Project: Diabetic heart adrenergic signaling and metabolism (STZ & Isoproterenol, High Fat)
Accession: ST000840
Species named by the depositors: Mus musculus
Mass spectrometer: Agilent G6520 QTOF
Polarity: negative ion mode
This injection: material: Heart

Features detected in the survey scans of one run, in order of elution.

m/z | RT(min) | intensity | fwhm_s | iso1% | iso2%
607.379 | 12.28 | 7.0e2 | 16 | - | -
418.232 | 12.28 | 7.0e2 | 15 | - | -
211.078 | 12.30 | 1.0e3 | 8 | - | -
445.218 | 12.30 | 7.5e2 | 11 | - | -
177.036 | 12.32 | 8.6e2 | 25 | - | -
196.994 | 12.32 | 8.5e2 | 29 | - | -
250.982 | 12.35 | 1.2e3 | 20 | - | -
434.290 | 12.35 | 1.0e3 | 24 | - | -
691.980 | 12.35 | 8.8e2 | 40 | - | -
390.135 | 12.35 | 7.9e2 | 6 | - | -
991.952 | 12.37 | 8.4e2 | 39 | - | -
517.281 | 12.38 | 1.1e3 | 28 | - | -
486.253 | 12.38 | 8.1e2 | 18 | - | -
490.286 | 12.38 | 7.4e2 | 4 | - | -
531.285 | 12.38 | 6.9e2 | 9 | - | -
432.263 | 12.40 | 9.7e2 | 44 | - | -
275.107 | 12.40 | 8.9e2 | 22 | - | -
331.267 | 12.40 | 7.9e2 | 58 | - | -
504.277 | 12.40 | 7.1e2 | 9 | - | -
505.277 | 12.42 | 7.8e2 | 10 | - | -
475.294 | 12.43 | 8.7e2 | 34 | - | -
444.136 | 12.43 | 7.7e2 | 26 | - | -
156.948 | 12.43 | 7.0e2 | 36 | - | -
581.364 | 12.45 | 1.0e3 | 8 | 52 | -
958.232 | 12.45 | 1.0e3 | 8 | - | -
297.824 | 12.45 | 9.2e2 | 81 | - | -
402.146 | 12.45 | 8.3e2 | 14 | - | -
938.011 | 12.45 | 7.9e2 | 6 | - | -
462.277 | 12.47 | 7.1e2 | 8 | - | -
513.293 | 12.48 | 9.8e2 | 36 | - | -
617.348 | 12.48 | 7.7e2 | 44 | - | -
1005.010 | 12.48 | 7.0e2 | 171 | - | -
473.279 | 12.50 | 1.2e3 | 60 | - | -
364.889 | 12.50 | 8.3e2 | 17 | - | -
527.279 | 12.50 | 7.2e2 | 26 | - | -
406.161 | 12.50 | 6.9e2 | 59 | - | -
176.985 | 12.52 | 8.9e2 | 13 | - | -
675.364 | 12.52 | 8.2e2 | 75 | - | -
248.050 | 12.53 | 8.1e2 | 7 | - | -
460.235 | 12.55 | 7.0e2 | 6 | - | -
991.960 | 12.57 | 7.9e2 | 22 | - | -
661.368 | 12.57 | 7.3e2 | 29 | - | -
259.982 | 12.58 | 8.3e2 | 51 | - | -
188.939 | 12.58 | 7.6e2 | 8 | - | -
435.280 | 12.60 | 1.1e3 | 33 | - | -
486.247 | 12.60 | 8.7e2 | 8 | - | -
402.142 | 12.60 | 8.4e2 | 40 | - | -
341.035 | 12.60 | 8.3e2 | 54 | - | -
275.219 | 12.60 | 7.5e2 | 34 | - | -
490.284 | 12.60 | 7.4e2 | 7 | - | -
434.297 | 12.63 | 1.1e3 | 44 | - | -
389.127 | 12.63 | 9.3e2 | 24 | - | -
263.006 | 12.63 | 8.7e2 | 33 | - | -
663.350 | 12.63 | 7.5e2 | 20 | - | -
192.068 | 12.63 | 7.2e2 | 11 | - | -
529.290 | 12.65 | 1.1e3 | 45 | - | -
316.067 | 12.65 | 9.7e2 | 56 | - | -
477.270 | 12.65 | 6.8e2 | 20 | - | -
261.131 | 12.67 | 8.1e2 | 29 | - | -
449.289 | 12.68 | 1.4e3 | 33 | - | -
513.290 | 12.68 | 1.2e3 | 6 | - | -
391.279 | 12.68 | 9.7e2 | 25 | - | -
208.071 | 12.68 | 8.7e2 | 12 | - | -
365.224 | 12.68 | 6.8e2 | 16 | - | -
673.361 | 12.70 | 1.1e3 | 27 | - | -
255.824 | 12.70 | 9.8e2 | 47 | - | -
390.129 | 12.70 | 9.2e2 | 20 | - | -
291.099 | 12.70 | 7.0e2 | 18 | - | -
491.269 | 12.71 | 9.0e2 | 15 | - | -
304.066 | 12.71 | 8.0e2 | 22 | - | -
432.265 | 12.73 | 1.0e3 | 36 | - | -
475.289 | 12.73 | 9.6e2 | 24 | - | -
404.232 | 12.73 | 8.4e2 | 56 | - | -
176.899 | 12.75 | 1.2e3 | 9 | - | -
486.255 | 12.75 | 1.1e3 | 27 | - | -
233.048 | 12.75 | 9.7e2 | 37 | - | -
253.018 | 12.75 | 8.9e2 | 10 | - | -
116.930 | 12.75 | 8.1e2 | 60 | - | -
192.073 | 12.75 | 7.7e2 | 7 | - | -
637.220 | 12.75 | 6.9e2 | 7 | - | -
195.813 | 12.76 | 1.5e3 | 42 | - | -
271.101 | 12.76 | 1.0e3 | 67 | - | -
462.271 | 12.76 | 1.0e3 | 82 | - | -
435.284 | 12.78 | 9.9e2 | 6 | - | -
208.073 | 12.78 | 8.7e2 | 29 | - | -
502.253 | 12.78 | 8.5e2 | 9 | - | -
174.060 | 12.80 | 1.3e3 | 307 | - | -
390.253 | 12.80 | 1.1e3 | 51 | - | -
135.897 | 12.80 | 7.9e2 | 14 | - | -
198.956 | 12.81 | 9.2e2 | 23 | - | -
408.282 | 12.81 | 7.7e2 | 28 | - | -
257.927 | 12.81 | 7.0e2 | 18 | - | -
310.902 | 12.83 | 9.9e2 | 14 | - | -
390.131 | 12.83 | 8.3e2 | 25 | - | -
699.376 | 12.83 | 6.9e2 | 18 | 64 | -
275.056 | 12.83 | 6.8e2 | 28 | - | -
168.838 | 12.85 | 1.1e3 | 121 | - | -
530.311 | 12.85 | 7.8e2 | 9 | - | -
463.283 | 12.86 | 1.4e3 | 9 | - | -
347.213 | 12.86 | 7.7e2 | 51 | - | -
